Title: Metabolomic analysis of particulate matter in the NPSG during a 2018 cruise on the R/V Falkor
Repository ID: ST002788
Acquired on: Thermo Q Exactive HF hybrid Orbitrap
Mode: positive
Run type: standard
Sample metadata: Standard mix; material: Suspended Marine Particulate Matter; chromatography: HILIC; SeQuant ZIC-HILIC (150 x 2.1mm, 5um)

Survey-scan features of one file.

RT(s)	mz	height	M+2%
384	179.005	6.8e7	-
389	94.546	4.7e5	-
393	209.084	4.4e5	-
393	204.123	3.5e5	-
394	123.097	4.4e5	-
395	118.086	1.6e8	-
395	124.100	1.5e7	-
395	330.060	3.5e6	-
396	119.083	6.0e5	-
397	141.066	9.7e5	-
399	83.061	1.7e6	-
399	152.057	5.9e5	-
408	291.070	5.9e5	-
413	137.046	1.1e7	-
413	269.088	2.3e6	-
413	158.118	4.5e5	-
421	150.058	4.5e5	-
423	153.077	7.1e5	-
425	231.028	3.1e5	-
429	138.055	9.7e6	-
429	209.077	1.9e6	-
429	168.051	1.3e6	-
429	201.025	4.5e5	-
429	249.057	4.1e5	-
432	276.108	2.7e6	3
433	294.118	2.0e6	2
433	347.145	8.7e5	-
433	176.128	7.1e5	-
439	112.051	1.5e7	-
439	244.093	6.7e6	1
439	124.041	3.3e6	-
439	212.095	2.4e6	-
439	207.105	1.2e6	4
439	222.097	9.5e5	-
439	487.179	4.9e5	-
440	204.087	1.7e6	-
445	143.082	5.7e5	-
446	185.092	3.5e5	-
447	62.061	5.5e6	-
448	87.045	4.3e6	-
449	146.118	4.9e7	-
449	152.057	1.1e7	-
449	155.054	2.1e6	-
449	170.118	5.4e5	-
450	209.084	4.9e5	-
453	119.061	6.5e5	-
454	162.112	1.4e7	-
454	175.108	2.2e6	-
454	285.144	2.0e6	3
454	96.045	9.9e5	-
454	158.081	9.3e5	-
454	228.062	3.8e5	-
458	92.037	8.7e5	-
460	148.097	3.1e6	-
460	104.071	1.1e6	-
461	236.149	3.9e6	1
461	122.081	1.5e6	-
461	82.538	4.5e5	-
461	168.069	4.4e5	-
462	118.087	1.1e7	-
462	146.081	7.3e6	-
462	179.005	3.9e6	-
462	186.076	2.6e6	-
462	127.073	2.3e6	-
462	128.071	2.1e6	-
462	84.045	1.5e6	-
462	87.092	1.4e6	-
462	171.113	1.4e6	-
462	122.007	1.3e6	15
462	102.055	1.2e6	-
462	150.077	1.2e6	-
462	126.066	9.9e5	-
462	367.094	9.2e5	-
462	168.066	7.5e5	-
462	97.065	6.0e5	-
462	136.062	5.4e5	-
462	111.092	5.1e5	-
462	309.041	4.8e5	-
462	98.072	4.2e5	-
462	174.039	4.0e5	-
462	113.108	3.8e5	-
462	206.139	3.6e5	-
462	121.065	3.3e5	-
462	411.989	3.3e5	-
462	129.102	3.2e5	-
462	141.066	3.2e5	-
462	73.077	3.1e5	-
463	121.032	7.3e7	5
463	122.032	6.1e5	-
466	95.061	3.6e5	-
467	160.097	1.3e8	1
467	139.050	4.7e7	-
467	165.058	4.4e6	-
467	147.047	2.9e6	4
467	121.040	2.3e6	-
467	180.102	1.4e6	-
467	93.045	8.7e5	-
467	161.094	5.1e5	-
467	140.047	3.9e5	-
468	123.081	9.2e5	-
468	173.092	6.3e5	-
469	166.086	5.9e5	-
471	97.065	5.2e5	-
471	189.123	3.1e5	-
475	123.081	1.0e6	-
476	72.081	3.4e5	-
477	228.134	5.2e5	-
482	126.137	4.4e5	-
482	130.086	3.3e5	-
489	146.081	4.5e5	-
490	155.081	1.5e7	-
490	178.107	4.8e5	-
490	203.176	3.7e5	-
491	227.980	1.4e6	-
491	184.956	5.6e5	108
492	140.038	2.2e6	-
492	106.087	5.4e5	-
495	284.099	2.7e6	-
495	152.057	2.5e6	-
495	225.982	1.3e6	-
496	388.121	3.1e5	-
496	158.118	3.1e5	-
498	70.066	4.2e5	-
500	116.071	3.5e6	-
501	123.115	2.5e6	-
501	122.108	5.8e5	-
502	97.065	4.9e5	-
503	61.040	6.6e5	-
506	144.085	1.8e6	-
508	123.115	9.8e5	-
511	193.089	2.3e7	4
511	131.070	6.7e6	-
511	152.071	1.5e6	-
511	144.102	7.1e5	-
512	92.037	8.8e5	-
515	164.067	2.4e7	14
515	183.029	1.8e6	-
516	181.031	6.4e6	-
516	313.000	9.6e5	-
516	199.041	7.7e5	-
516	303.155	4.8e5	-
517	97.992	1.4e6	-
518	83.015	4.9e5	-
519	161.063	3.6e5	-
519	125.038	7.0e6	-
519	225.021	1.2e6	31
519	239.021	1.0e6	-
519	269.011	6.2e5	-
519	84.012	5.7e5	-
519	158.015	5.7e5	-
519	241.019	4.7e5	-
519	314.997	3.4e5	-
519	143.524	3.2e5	-
520	123.040	5.0e7	-
520	140.004	9.6e5	-
520	124.038	3.3e5	-
521	143.081	3.5e8	-
521	165.067	2.5e6	-
521	68.050	4.1e5	-
522	97.076	5.3e6	-
522	144.079	2.5e6	4
523	451.115	4.6e5	-
523	85.029	3.7e5	-
524	82.014	3.2e6	-
524	166.086	1.0e6	-
525	132.102	1.1e8	-
525	124.041	6.4e6	1
525	124.044	2.0e6	-
525	139.018	1.8e6	-
525	133.099	5.2e5	-
525	87.045	4.5e5	-
525	206.102	3.1e5	-
526	142.641	3.4e5	-
527	95.044	9.8e5	-
528	151.042	6.5e5	-
528	134.106	4.2e5	-
529	118.065	3.8e5	-
532	82.538	7.5e5	-
533	250.988	1.2e7	-
537	268.014	8.6e5	-
537	425.177	7.8e5	-
538	246.097	3.6e6	-
538	148.106	2.5e6	-
539	162.112	1.2e7	-
539	136.047	6.4e5	-
541	135.047	8.5e7	5
541	63.027	4.2e5	-
544	179.074	2.5e6	-
544	357.166	3.7e5	-
545	165.133	5.2e5	-
545	271.129	3.1e5	-
547	146.118	4.2e6	-
547	232.118	1.1e6	-
547	272.134	8.3e5	-
547	160.133	6.1e5	-
548	144.102	7.8e5	-
549	129.066	1.8e6	-
558	236.149	9.2e6	1
563	262.128	4.5e7	1
565	287.932	9.3e5	-
565	195.010	5.5e5	-
568	198.004	9.2e5	-
568	207.984	3.4e5	-
569	74.097	2.1e6	-
570	711.070	3.5e6	-
570	156.978	6.0e5	-
570	223.063	5.5e5	-
570	205.986	3.1e5	-
571	713.067	4.2e6	78
571	196.007	3.7e6	-
571	717.061	1.8e6	40
571	709.073	1.7e6	-
571	289.929	1.5e6	-
571	338.050	1.2e6	-
571	170.994	9.3e5	83
571	149.063	6.1e5	-
571	177.044	4.8e5	-
571	707.076	4.0e5	-
571	115.958	3.8e5	-
571	285.047	3.1e5	-
572	152.983	3.1e6	78
572	87.045	5.9e5	-
572	336.053	5.9e5	-
572	179.041	4.5e5	-
572	164.960	4.5e5	105
572	444.057	4.5e5	108
572	448.051	3.2e5	-
572	194.010	4.5e6	-
572	340.047	9.3e5	-
572	786.165	4.5e5	-
572	342.044	3.9e5	-
573	95.044	1.0e6	-
573	156.984	9.3e5	-
573	291.926	8.6e5	-
573	198.011	7.7e5	-
577	90.055	2.3e6	-
582	289.139	1.2e6	-
582	457.112	6.9e5	-
582	161.014	5.4e5	-
585	329.134	4.7e6	2
585	184.030	3.5e6	-
585	176.128	3.4e6	-
585	186.028	3.2e5	-
586	141.006	4.5e6	47
586	142.007	5.5e5	-
586	216.963	3.6e5	-
586	218.960	3.1e5	-
587	257.990	5.5e5	88
587	242.021	4.0e5	23
588	182.033	7.7e6	-
588	159.017	1.2e6	-
588	190.107	6.2e5	-
588	99.980	4.1e5	38
588	174.087	4.0e5	-
589	198.997	1.5e6	56
591	240.022	8.4e5	-
592	192.123	6.0e5	-
592	121.069	3.2e5	-
593	241.130	4.9e6	-
593	162.076	8.2e5	-
593	195.069	4.3e5	-
595	346.055	1.5e6	-
598	104.071	7.6e5	-
599	119.034	1.5e6	-
599	101.024	9.2e5	-
600	252.144	2.1e7	1
600	104.107	1.1e7	-
600	222.097	2.5e6	-
600	87.045	2.0e6	-
600	205.071	1.5e6	-
600	268.067	9.2e5	13
601	94.546	9.0e5	-
601	227.018	5.5e5	-
602	123.081	7.0e5	-
603	92.037	7.2e5	-
603	161.063	4.3e5	-
606	176.092	6.6e6	-
606	124.044	2.6e6	-
606	347.145	2.1e6	2
606	165.071	7.4e5	-
606	94.547	4.9e5	-
606	130.086	4.7e5	-
607	119.034	5.2e5	-
608	117.055	3.2e6	-
608	102.022	4.1e5	-
609	179.074	3.2e7	5
610	245.113	2.2e7	1
610	99.045	3.1e5	-
610	183.029	2.7e6	-
611	94.046	6.9e6	-
611	314.002	4.6e5	-
613	132.077	1.8e6	-
613	95.044	1.0e6	-
614	146.980	1.7e6	-
615	90.055	8.0e5	-
616	269.105	3.7e6	4
616	157.074	1.1e6	-
616	93.074	9.3e5	-
616	241.019	7.0e5	-
617	111.069	3.6e5	-
619	159.076	1.0e7	1
621	193.053	6.7e6	4
623	258.110	2.1e6	-
625	126.022	1.9e6	5
626	166.046	2.1e6	-
626	230.044	6.0e5	-
628	164.067	3.0e7	-
628	166.064	4.6e6	-
628	144.982	3.7e6	-
628	165.067	3.2e6	-
628	313.000	1.5e6	-
628	123.081	6.3e5	-
628	201.039	4.5e5	-
630	168.044	3.6e5	-
632	666.132	4.1e5	-
637	206.102	7.0e5	-
637	275.071	5.3e5	-
637	82.538	6.1e5	-
638	146.092	4.8e5	-
640	92.037	7.3e5	-
640	121.068	3.3e5	-
641	303.119	7.4e5	-
643	209.048	5.7e6	5
644	147.076	7.9e6	-
644	276.003	3.7e5	-
644	210.072	3.1e5	-
646	130.050	4.8e6	-
646	84.045	1.3e6	-
646	92.037	7.1e5	-
646	148.080	4.3e5	-
650	286.113	7.6e5	-
650	123.081	6.6e5	-
650	82.538	6.4e5	-
650	102.022	5.2e5	-
651	282.118	4.1e5	-
652	372.190	4.5e5	-
652	203.115	3.9e5	-
653	226.021	4.8e5	-
654	82.538	6.3e5	-
654	125.045	5.1e5	-
654	124.038	4.2e5	-
655	90.056	3.1e6	-
655	199.041	1.4e6	-
655	239.021	1.7e6	-
655	314.997	4.2e5	-
656	333.129	8.8e6	2
664	245.099	6.8e5	-
666	92.037	6.7e5	-
673	227.114	2.6e6	-
676	92.037	6.2e5	-
679	181.031	9.6e6	-
679	225.021	1.9e6	-
679	197.009	1.2e6	-
679	269.011	9.2e5	-
679	664.117	4.2e5	-
679	123.055	3.3e5	-
681	84.012	8.8e5	-
681	82.538	6.3e5	-
681	102.022	5.1e5	-
682	140.004	1.6e6	-
682	158.015	1.2e6	-
682	140.038	1.1e6	-
682	155.982	8.9e5	-
682	142.002	4.1e5	-
682	160.013	3.2e5	-
682	348.070	1.3e6	-
683	74.097	6.9e5	-
686	104.107	1.6e6	-
686	353.056	5.2e5	-
692	148.060	5.9e6	-
692	130.050	1.2e6	-
692	84.045	9.0e5	-
692	211.056	4.6e5	15
693	252.083	4.0e5	15
698	285.144	6.7e5	-
698	61.040	4.7e5	-
699	97.065	3.5e5	-
700	74.097	6.2e5	-
704	141.051	9.0e6	-
704	360.150	8.8e5	-
704	123.081	6.4e5	-
710	184.073	4.8e5	-
710	134.045	3.4e5	-
711	102.022	5.0e5	-
718	74.097	6.3e5	-
726	560.079	5.4e5	-
730	74.097	5.9e5	-
731	263.036	1.4e6	27
731	200.041	7.5e5	-
731	82.538	7.3e5	-
732	205.046	7.2e5	18
733	223.056	4.7e6	13
733	177.051	8.6e5	-
733	307.026	4.5e5	26
736	82.538	6.8e5	-
737	166.046	1.8e6	-
737	170.012	4.4e5	-
738	608.089	4.8e5	-
740	123.040	7.0e7	15
740	62.061	9.0e6	-
